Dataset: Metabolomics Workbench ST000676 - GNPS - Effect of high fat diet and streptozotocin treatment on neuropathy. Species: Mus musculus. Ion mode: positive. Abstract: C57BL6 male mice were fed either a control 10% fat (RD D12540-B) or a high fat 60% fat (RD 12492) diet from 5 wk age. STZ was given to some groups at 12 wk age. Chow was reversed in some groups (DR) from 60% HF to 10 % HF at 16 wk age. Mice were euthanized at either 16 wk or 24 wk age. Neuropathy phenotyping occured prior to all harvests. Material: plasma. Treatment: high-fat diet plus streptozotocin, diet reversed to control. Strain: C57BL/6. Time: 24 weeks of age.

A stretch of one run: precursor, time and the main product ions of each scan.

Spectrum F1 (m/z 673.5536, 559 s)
MINOR (below 8%) at m/z 370.357, 371.363.
INTERMEDIATE (8-33%) at m/z 358.341.
DOMINANT (above 33% of base peak) at m/z 638.617.

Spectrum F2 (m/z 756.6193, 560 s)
MINOR (below 8%) at m/z 184.070, 397.289, 416.319, 696.638.
INTERMEDIATE (8-33%) at m/z 337.240, 696.586.
DOMINANT (above 33% of base peak) at m/z 756.610.

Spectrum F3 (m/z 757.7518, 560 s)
MINOR (below 8%) at m/z 184.070, 281.058, 282.284, 361.269, 367.239, 367.264, 397.287, 398.293, 416.308, 675.597, 696.582, 696.617, 755.215.
INTERMEDIATE (8-33%) at m/z 100.113, 337.240, 338.249.
DOMINANT (above 33% of base peak) at m/z 697.590, 757.744.

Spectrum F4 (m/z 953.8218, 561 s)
MINOR (below 8%) at m/z 149.025, 205.084, 296.185, 360.361, 658.637, 846.548, 894.509.
INTERMEDIATE (8-33%) at m/z 953.832.
DOMINANT (above 33% of base peak) at m/z 279.160, 640.628, 675.669.

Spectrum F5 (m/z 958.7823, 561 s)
INTERMEDIATE (8-33%) at m/z 301.142.
DOMINANT (above 33% of base peak) at m/z 680.626, 958.779.

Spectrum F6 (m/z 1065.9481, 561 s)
MINOR (below 8%) at m/z 149.023, 167.033, 261.154, 279.159, 310.311, 360.355, 392.279, 408.312, 641.578, 641.599, 658.650.
INTERMEDIATE (8-33%) at m/z 675.670, 1048.878.
DOMINANT (above 33% of base peak) at m/z 391.284, 640.627, 1065.945.

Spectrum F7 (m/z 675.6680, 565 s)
MINOR (below 8%) at m/z 658.643.
INTERMEDIATE (8-33%) at m/z 360.353, 675.669.
DOMINANT (above 33% of base peak) at m/z 640.632.

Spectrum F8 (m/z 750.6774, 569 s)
MINOR (below 8%) at m/z 715.594, 732.722, 748.286.
INTERMEDIATE (8-33%) at m/z 88.112.
DOMINANT (above 33% of base peak) at m/z 750.678.

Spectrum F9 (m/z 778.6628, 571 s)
MINOR (below 8%) at m/z 209.010, 237.043, 461.292, 489.328, 491.339, 617.191, 731.585.
INTERMEDIATE (8-33%) at m/z 221.047, 473.330, 725.617, 761.639.
DOMINANT (above 33% of base peak) at m/z 743.625, 778.656.

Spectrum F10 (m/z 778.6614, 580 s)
MINOR (below 8%) at m/z 237.042, 461.296, 489.324, 491.342, 713.585, 760.651.
INTERMEDIATE (8-33%) at m/z 221.048, 473.331, 725.614, 761.638.
DOMINANT (above 33% of base peak) at m/z 743.623, 778.660.

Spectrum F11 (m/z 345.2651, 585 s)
MINOR (below 8%) at m/z 222.909, 277.215, 303.142, 327.293.
INTERMEDIATE (8-33%) at m/z 88.111, 98.985, 104.991, 155.031, 180.978, 181.015, 285.167, 304.147, 309.245, 327.254, 328.013, 328.214.
DOMINANT (above 33% of base peak) at m/z 262.984, 328.080.

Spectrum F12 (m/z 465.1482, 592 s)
MINOR (below 8%) at m/z 75.103, 88.113, 104.994, 231.982, 300.885, 322.879, 322.932, 362.913, 378.968, 405.052, 421.007, 448.108, 448.129.
INTERMEDIATE (8-33%) at m/z 74.097, 186.996, 405.210, 465.147.
DOMINANT (above 33% of base peak) at m/z 301.141.

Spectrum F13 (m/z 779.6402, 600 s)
MINOR (below 8%) at m/z 59.062, 221.049, 222.047, 462.285, 473.320, 473.342, 474.329, 618.174, 702.577, 726.607, 732.578, 761.654, 762.630, 762.653, 762.751.
INTERMEDIATE (8-33%) at m/z 743.457.
DOMINANT (above 33% of base peak) at m/z 744.625, 779.646.

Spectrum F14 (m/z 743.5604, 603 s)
MINOR (below 8%) at m/z 179.067, 219.097, 517.402, 557.435, 563.411, 578.855, 597.462, 598.472, 669.562.
INTERMEDIATE (8-33%) at m/z 507.380, 518.410, 547.412, 558.446, 587.443, 603.446, 643.476, 697.556.
DOMINANT (above 33% of base peak) at m/z 743.561.

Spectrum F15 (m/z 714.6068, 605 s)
MINOR (below 8%) at m/z 147.114, 161.130, 243.209, 367.358.
INTERMEDIATE (8-33%) at m/z 367.337, 385.347.
DOMINANT (above 33% of base peak) at m/z 369.353, 714.602.

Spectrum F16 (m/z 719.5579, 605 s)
MINOR (below 8%) at m/z 251.125, 305.211, 519.409, 534.444, 573.459, 605.467, 617.165, 637.482, 660.165, 673.579.
INTERMEDIATE (8-33%) at m/z 195.100, 574.474, 617.195, 645.692, 673.551.
DOMINANT (above 33% of base peak) at m/z 563.448, 619.470, 719.568.

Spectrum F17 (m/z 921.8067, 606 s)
MINOR (below 8%) at m/z 626.524.
INTERMEDIATE (8-33%) at m/z 311.242, 573.489, 574.494, 599.505, 600.510, 601.523, 621.491, 622.496, 623.507, 624.511, 648.511, 649.524, 650.527.
DOMINANT (above 33% of base peak) at m/z 575.507, 576.510, 602.527, 904.754.

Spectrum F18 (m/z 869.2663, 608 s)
MINOR (below 8%) at m/z 563.792, 566.816, 577.519, 580.832, 581.839, 596.860, 611.876, 613.894, 782.575, 811.614, 852.716.
INTERMEDIATE (8-33%) at m/z 564.804, 565.809, 612.887.
DOMINANT (above 33% of base peak) at m/z 869.264.

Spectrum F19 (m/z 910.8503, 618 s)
MINOR (below 8%) at m/z 264.268, 287.236, 339.289, 575.513, 587.506, 639.531.
INTERMEDIATE (8-33%) at m/z 563.507, 577.517, 601.520, 606.615, 611.501, 612.608, 613.523, 625.523, 637.520.
DOMINANT (above 33% of base peak) at m/z 589.520, 892.849, 893.763.

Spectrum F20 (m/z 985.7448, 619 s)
DOMINANT (above 33% of base peak) at m/z 903.746, 927.748.

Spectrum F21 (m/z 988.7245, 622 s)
MINOR (below 8%) at m/z 351.227, 640.487, 643.556, 837.745, 854.718, 906.293, 906.761, 907.282, 907.528, 929.713, 944.740, 953.617, 953.779, 971.839.
INTERMEDIATE (8-33%) at m/z 903.739, 928.743, 930.761.
DOMINANT (above 33% of base peak) at m/z 988.717.

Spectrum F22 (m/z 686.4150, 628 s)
MINOR (below 8%) at m/z 261.151.
INTERMEDIATE (8-33%) at m/z 149.022, 167.033, 205.085.
DOMINANT (above 33% of base peak) at m/z 279.158, 391.285.

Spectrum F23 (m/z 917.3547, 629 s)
MINOR (below 8%) at m/z 610.910, 615.900, 914.425.
INTERMEDIATE (8-33%) at m/z 611.881, 614.898.
DOMINANT (above 33% of base peak) at m/z 612.886, 613.892, 917.348.

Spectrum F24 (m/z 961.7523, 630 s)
MINOR (below 8%) at m/z 59.062, 612.883, 614.897, 901.336, 926.802, 943.893, 944.802.
INTERMEDIATE (8-33%) at m/z 613.895.
DOMINANT (above 33% of base peak) at m/z 879.744, 961.752.

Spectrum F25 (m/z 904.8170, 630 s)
MINOR (below 8%) at m/z 577.517, 578.524, 579.524, 580.540, 581.538, 602.527, 606.545, 607.547, 629.550, 630.539, 630.563, 631.546, 869.779, 887.793.
INTERMEDIATE (8-33%) at m/z 603.526, 604.532, 605.539.
DOMINANT (above 33% of base peak) at m/z 904.820.

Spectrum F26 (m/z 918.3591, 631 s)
MINOR (below 8%) at m/z 611.908, 615.522, 615.898, 915.423.
INTERMEDIATE (8-33%) at m/z 612.888, 614.902.
DOMINANT (above 33% of base peak) at m/z 613.894, 918.356.

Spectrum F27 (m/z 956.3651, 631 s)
MINOR (below 8%) at m/z 59.062, 612.892, 613.894, 614.907, 625.522, 674.517.
DOMINANT (above 33% of base peak) at m/z 956.369.

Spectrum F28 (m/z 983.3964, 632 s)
MINOR (below 8%) at m/z 89.115, 626.520, 627.524, 700.531, 701.513, 923.305, 924.332, 924.347, 980.277, 981.791, 981.825.
INTERMEDIATE (8-33%) at m/z 88.113.
DOMINANT (above 33% of base peak) at m/z 983.403.

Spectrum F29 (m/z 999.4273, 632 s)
MINOR (below 8%) at m/z 88.115, 100.108, 301.143, 372.121, 613.884, 720.568, 720.597, 721.550, 721.579, 721.609, 841.761, 879.752, 917.296, 931.776, 931.809, 933.773.
INTERMEDIATE (8-33%) at m/z 102.126.
DOMINANT (above 33% of base peak) at m/z 999.431.

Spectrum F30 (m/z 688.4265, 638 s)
MINOR (below 8%) at m/z 150.024, 161.132, 259.241, 279.169, 367.329, 393.290, 671.492, 671.512, 688.417.
DOMINANT (above 33% of base peak) at m/z 369.350.

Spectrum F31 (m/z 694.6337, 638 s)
MINOR (below 8%) at m/z 369.354.
INTERMEDIATE (8-33%) at m/z 370.355, 372.362, 373.365, 694.634.
DOMINANT (above 33% of base peak) at m/z 371.358, 579.537.

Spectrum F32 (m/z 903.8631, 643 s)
MINOR (below 8%) at m/z 265.252, 339.288, 575.505, 632.573, 900.941.
INTERMEDIATE (8-33%) at m/z 576.508, 577.521, 578.525, 601.523, 602.525, 605.553, 606.556, 629.552, 630.556, 886.800.
DOMINANT (above 33% of base peak) at m/z 603.537, 604.540.

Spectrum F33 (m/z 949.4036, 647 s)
MINOR (below 8%) at m/z 604.537, 611.887, 613.892, 643.905, 643.936, 643.956, 649.587, 671.574, 914.875, 932.886, 933.787, 933.813, 946.386.
INTERMEDIATE (8-33%) at m/z 301.143, 612.887, 644.943, 645.954.
DOMINANT (above 33% of base peak) at m/z 949.398.

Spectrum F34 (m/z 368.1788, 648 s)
MINOR (below 8%) at m/z 90.120, 323.312.
DOMINANT (above 33% of base peak) at m/z 88.112, 89.116.

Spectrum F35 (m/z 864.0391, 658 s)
MINOR (below 8%) at m/z 562.529, 566.553, 578.515, 591.582, 592.569, 603.522, 604.563, 744.640.
INTERMEDIATE (8-33%) at m/z 589.558, 590.563, 604.536, 846.803.
DOMINANT (above 33% of base peak) at m/z 563.542, 564.545.

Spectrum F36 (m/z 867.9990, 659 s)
MINOR (below 8%) at m/z 253.252, 578.692, 582.117, 865.060.
DOMINANT (above 33% of base peak) at m/z 579.535, 580.539.

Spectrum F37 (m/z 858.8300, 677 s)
MINOR (below 8%) at m/z 535.535, 557.529, 563.573, 585.564, 587.576, 763.508, 793.562, 798.497, 798.616, 799.520, 823.620, 841.766, 841.813.
INTERMEDIATE (8-33%) at m/z 559.544, 561.562.
DOMINANT (above 33% of base peak) at m/z 858.824.

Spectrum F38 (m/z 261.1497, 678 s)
INTERMEDIATE (8-33%) at m/z 82.028, 102.125, 105.030, 140.982, 156.968, 158.011, 159.031, 201.073.
DOMINANT (above 33% of base peak) at m/z 98.976, 140.003, 141.009, 158.994, 160.006, 160.034, 201.016, 226.158, 226.182, 242.970.

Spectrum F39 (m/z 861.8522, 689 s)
MINOR (below 8%) at m/z 534.533, 559.546, 560.551, 587.574, 588.580, 589.592, 590.596, 760.593, 844.822, 844.888.
INTERMEDIATE (8-33%) at m/z 561.563, 562.565, 563.578, 564.582.
DOMINANT (above 33% of base peak) at m/z 861.850.

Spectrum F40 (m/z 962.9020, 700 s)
MINOR (below 8%) at m/z 549.490, 605.552, 633.582, 661.616, 691.660, 927.804, 945.809.
INTERMEDIATE (8-33%) at m/z 577.522, 663.632, 689.645.
DOMINANT (above 33% of base peak) at m/z 962.913.

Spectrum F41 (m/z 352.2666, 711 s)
DOMINANT (above 33% of base peak) at m/z 74.097.

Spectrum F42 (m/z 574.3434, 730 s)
MINOR (below 8%) at m/z 296.186, 574.341.
DOMINANT (above 33% of base peak) at m/z 149.022, 205.085, 279.159.

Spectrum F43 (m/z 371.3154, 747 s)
MINOR (below 8%) at m/z 101.060, 164.952, 241.181, 244.990, 303.149, 354.345, 354.373, 355.223, 356.225.
INTERMEDIATE (8-33%) at m/z 59.062, 88.112, 111.044, 129.054, 147.064, 166.951, 259.191, 266.980.
DOMINANT (above 33% of base peak) at m/z 268.978.
